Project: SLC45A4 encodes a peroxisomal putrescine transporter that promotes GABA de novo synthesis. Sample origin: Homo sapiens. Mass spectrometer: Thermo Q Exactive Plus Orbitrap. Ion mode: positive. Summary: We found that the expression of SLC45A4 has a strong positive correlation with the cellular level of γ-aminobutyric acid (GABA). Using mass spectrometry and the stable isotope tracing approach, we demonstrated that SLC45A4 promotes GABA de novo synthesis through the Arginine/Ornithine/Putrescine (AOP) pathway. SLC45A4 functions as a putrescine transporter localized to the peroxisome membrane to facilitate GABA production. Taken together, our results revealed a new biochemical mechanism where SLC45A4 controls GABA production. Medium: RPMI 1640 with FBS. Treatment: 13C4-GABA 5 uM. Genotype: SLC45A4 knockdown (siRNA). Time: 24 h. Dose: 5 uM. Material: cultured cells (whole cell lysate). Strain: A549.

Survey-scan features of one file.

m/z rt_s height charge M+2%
314.844 370 5.0e4 - -
416.873 370 4.3e4 - -
674.674 370 4.1e4 - -
538.763 370 4.1e4 - -
132.089 370 3.5e4 - -
348.156 370 3.5e4 - -
180.974 370 3.4e4 - -
261.109 370 3.4e4 - -
394.326 370 3.3e4 - -
183.032 370 3.1e4 - -
318.878 371 2.2e5 - -
424.281 371 1.5e5 - -
313.899 371 1.3e5 - -
374.826 371 1.1e5 - -
222.899 371 1.0e5 - -
474.764 371 1.0e5 - -
198.950 371 9.9e4 - -
536.764 371 9.6e4 - -
336.870 371 9.4e4 - -
318.917 371 8.7e4 - -
530.817 371 7.7e4 - -
376.805 371 7.6e4 - -
332.064 371 7.3e4 - -
329.061 371 7.2e4 - -
640.697 371 7.2e4 - -
411.876 371 7.1e4 - -
184.073 371 6.1e4 - -
410.878 371 5.9e4 - -
160.161 371 5.8e4 - -
303.120 371 4.9e4 - -
273.109 371 4.5e4 - -
418.870 371 4.3e4 - -
628.795 371 4.3e4 - -
287.125 371 3.6e4 - -
370.753 371 3.6e4 - -
261.073 371 3.2e4 - -
438.806 371 3.1e4 - -
120.056 371 3.0e4 - -
374.808 371 2.1e5 - -
474.906 371 1.6e5 1 -
